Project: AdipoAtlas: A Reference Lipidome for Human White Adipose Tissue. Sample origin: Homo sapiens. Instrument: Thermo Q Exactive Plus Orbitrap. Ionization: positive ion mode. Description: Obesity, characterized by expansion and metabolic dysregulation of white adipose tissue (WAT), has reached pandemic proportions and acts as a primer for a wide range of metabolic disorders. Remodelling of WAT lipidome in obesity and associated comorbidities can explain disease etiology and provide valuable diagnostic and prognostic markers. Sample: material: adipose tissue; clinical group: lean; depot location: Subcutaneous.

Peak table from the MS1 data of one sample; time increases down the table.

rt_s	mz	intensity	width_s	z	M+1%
40	277.180	1.6e6	8	-	-
40	392.373	1.6e6	9	-	-
40	310.210	1.6e6	8	-	-
40	471.330	1.5e6	7	-	-
40	153.091	1.5e6	5	-	-
40	406.353	1.5e6	8	-	-
40	200.201	1.3e6	7	-	-
40	509.468	1.3e6	13	-	-
40	400.306	1.3e6	8	-	-
40	197.117	1.2e6	7	-	-
40	337.274	1.1e6	6	-	-
40	464.382	1.1e6	6	-	-
40	431.247	1.1e6	10	-	-
40	194.085	1.1e6	8	-	-
40	193.123	1.0e6	6	-	-
40	241.180	9.9e5	7	-	-
40	409.310	9.3e5	6	-	-
41	450.379	2.6e6	9	-	-
41	610.416	2.5e6	11	-	-
41	399.251	2.5e6	8	-	-
41	172.097	2.5e6	7	-	-
41	239.128	2.4e6	7	-	-
41	354.337	2.3e6	8	-	-
41	330.264	2.3e6	11	-	-
41	284.295	2.2e6	9	-	-
41	264.253	2.1e6	8	-	-
41	340.357	2.1e6	8	-	-
41	364.342	2.0e6	9	-	-
41	251.164	2.0e6	7	-	-
41	370.295	2.0e6	8	-	-
41	239.164	1.8e6	8	-	-
41	467.378	1.8e6	9	-	-
41	286.144	1.7e6	7	-	-
41	446.377	1.6e6	7	-	-
41	425.287	1.5e6	4	-	-
41	279.232	1.5e6	10	-	-
41	566.390	1.4e6	8	-	-
41	302.144	1.4e6	9	-	-
41	256.264	1.4e6	9	-	-
41	227.128	1.4e6	8	-	-
41	286.238	1.3e6	8	-	-
41	169.122	1.3e6	7	-	-
41	428.366	1.3e6	7	-	-
41	450.393	1.3e6	7	-	-
41	267.159	1.2e6	7	-	-
41	179.107	1.2e6	9	-	-
41	228.232	1.1e6	5	-	-
41	468.441	1.1e6	7	-	-
41	293.211	1.1e6	7	-	-
41	360.181	1.0e6	7	-	-
41	155.047	1.0e6	9	-	-
41	221.154	1.0e6	3	-	-
41	646.517	9.5e5	5	-	-
41	235.169	2.4e6	8	-	-
41	211.169	2.4e6	10	-	-
41	211.133	2.3e6	7	-	-
41	225.149	2.2e6	9	-	-
41	237.185	2.2e6	8	-	-
41	404.350	2.1e6	8	-	-
41	193.159	2.0e6	9	-	-
41	473.265	1.8e6	6	-	-
41	223.133	1.7e6	8	-	-
41	155.107	1.7e6	12	-	-
41	254.160	1.6e6	11	-	-
41	195.138	1.4e6	7	-	-
41	244.227	1.2e6	9	-	-
41	197.154	1.1e6	9	-	-
41	295.101	1.1e6	9	-	-
41	213.149	1.1e6	9	-	-
41	638.448	1.0e6	9	-	-
42	437.194	2.5e6	7	-	-
42	245.111	2.3e6	10	-	-
42	167.107	2.2e6	9	-	-
42	239.085	1.8e6	8	-	-
42	252.217	1.7e6	9	-	-
42	229.144	1.6e6	5	-	-
42	349.295	1.6e6	5	-	-
42	185.117	1.5e6	5	-	-
42	322.259	1.5e6	7	-	-
42	355.245	1.5e6	7	-	-
42	309.227	1.5e6	8	-	-
42	181.122	1.4e6	8	-	-
42	281.166	1.3e6	5	-	-
42	284.170	1.1e6	7	-	-
42	151.112	1.0e6	7	-	-
42	333.300	2.4e6	9	-	-
42	296.259	2.3e6	9	-	-
42	452.322	2.2e6	9	-	-
42	554.390	2.1e6	10	-	-
42	305.269	2.1e6	8	-	-
42	432.383	1.9e6	5	-	-
42	436.400	1.8e6	9	-	-
42	370.188	1.7e6	11	-	-
42	377.326	1.7e6	9	-	-
42	245.129	1.6e6	9	-	-
42	411.351	1.5e6	8	-	-
42	569.431	1.5e6	8	-	-
42	296.243	1.4e6	6	-	-
42	494.369	1.4e6	9	-	-
42	324.217	1.4e6	5	-	-
42	427.304	1.3e6	6	-	-
42	283.263	1.3e6	8	-	-
42	538.395	1.3e6	8	-	-
42	360.238	1.3e6	9	-	-
42	255.196	1.2e6	3	-	-
42	295.227	1.1e6	8	-	-
42	289.154	1.0e6	3	-	-
42	422.384	9.6e5	4	-	-
43	510.364	2.6e6	9	-	-
43	868.529	1.7e6	8	-	-
43	518.300	1.6e6	10	-	-
43	244.191	1.4e6	8	-	-
43	268.212	1.4e6	7	-	-
43	520.421	1.3e6	4	-	-
43	366.285	1.2e6	6	-	-
43	268.139	1.1e6	6	-	-
43	279.217	1.1e6	5	-	-
43	635.367	8.7e5	4	-	-
43	363.310	2.4e6	9	-	-
43	306.243	1.9e6	9	-	-
43	466.410	1.7e6	9	-	-
43	209.074	1.4e6	7	-	-
43	201.073	1.4e6	7	-	-
43	237.133	1.3e6	10	-	-
43	335.279	1.3e6	8	-	-
44	178.107	7.4e5	5	-	-
44	180.059	1.7e6	12	-	-
44	385.292	9.0e5	3	-	-
44	362.226	8.8e5	3	-	-
44	272.258	7.5e5	5	-	-
44	237.170	7.0e5	5	-	-
44	186.149	6.8e5	4	-	-
44	170.118	5.1e5	4	-	-
45	538.432	2.3e6	10	-	-
45	524.453	1.5e6	12	-	-
45	244.206	1.2e6	3	-	-
45	510.437	1.2e6	6	-	-
45	300.199	1.2e6	4	-	-
45	441.788	1.1e6	6	-	-
45	598.416	1.1e6	5	-	-
45	298.186	1.0e6	9	-	-
45	273.131	7.0e5	3	-	-
45	311.277	6.1e5	9	-	-
45	502.374	2.1e6	10	-	-
46	221.074	1.7e6	10	-	-
46	288.253	1.5e6	5	-	-
46	216.113	1.3e6	7	-	-
46	488.358	7.8e5	5	-	-
46	562.326	2.6e6	5	-	-
46	582.458	2.1e6	8	-	-
46	245.100	2.1e6	8	-	-
46	384.772	1.6e6	7	-	-
46	273.167	1.6e6	8	-	-
46	326.305	1.2e6	9	-	-
46	351.243	1.0e6	8	-	-
46	642.443	9.6e5	4	-	-
46	552.484	8.6e5	4	-	-
46	210.170	7.1e5	2	-	-
46	184.170	7.0e5	3	-	-
47	215.126	1.4e6	7	-	-
47	531.351	1.4e6	5	-	-
47	231.120	1.3e6	8	-	-
47	554.463	1.3e6	6	-	-
47	626.520	1.1e6	6	-	-
47	487.361	9.1e5	3	-	-
47	596.510	8.2e5	5	-	-
47	608.474	7.6e5	3	-	-
47	259.115	7.3e5	4	-	-
47	316.285	6.6e5	12	-	-
47	328.285	6.4e5	6	-	-
47	384.296	6.1e5	3	-	-
47	503.377	6.1e5	3	-	-
47	156.102	5.8e5	9	-	-
47	242.175	5.7e5	7	-	-
47	186.113	5.6e5	6	-	-
47	258.206	5.3e5	6	-	-
47	547.281	2.6e6	5	1	32
47	216.196	2.6e6	10	-	-
47	437.374	2.4e6	5	-	-
47	226.165	2.4e6	7	-	-
47	532.384	1.3e6	4	-	-
47	568.479	1.2e6	6	-	-
47	473.345	1.0e6	4	-	-
47	210.087	8.1e5	5	-	-
47	445.636	7.7e5	7	-	-
47	195.088	7.5e5	6	-	-
47	205.039	6.9e5	5	-	-
47	794.723	6.0e5	4	-	-
47	423.358	5.9e5	4	-	-
47	559.382	5.8e5	3	-	-
48	191.023	2.6e6	10	-	-
48	361.183	1.1e6	5	-	-
48	193.097	1.1e6	6	-	-
48	670.547	1.1e6	5	-	-
48	385.274	9.2e5	6	-	-
48	575.377	8.9e5	6	-	-
48	666.492	8.7e5	6	-	-
48	165.113	8.6e5	5	-	-
48	627.503	8.5e5	6	-	-
48	184.133	6.2e5	6	-	-
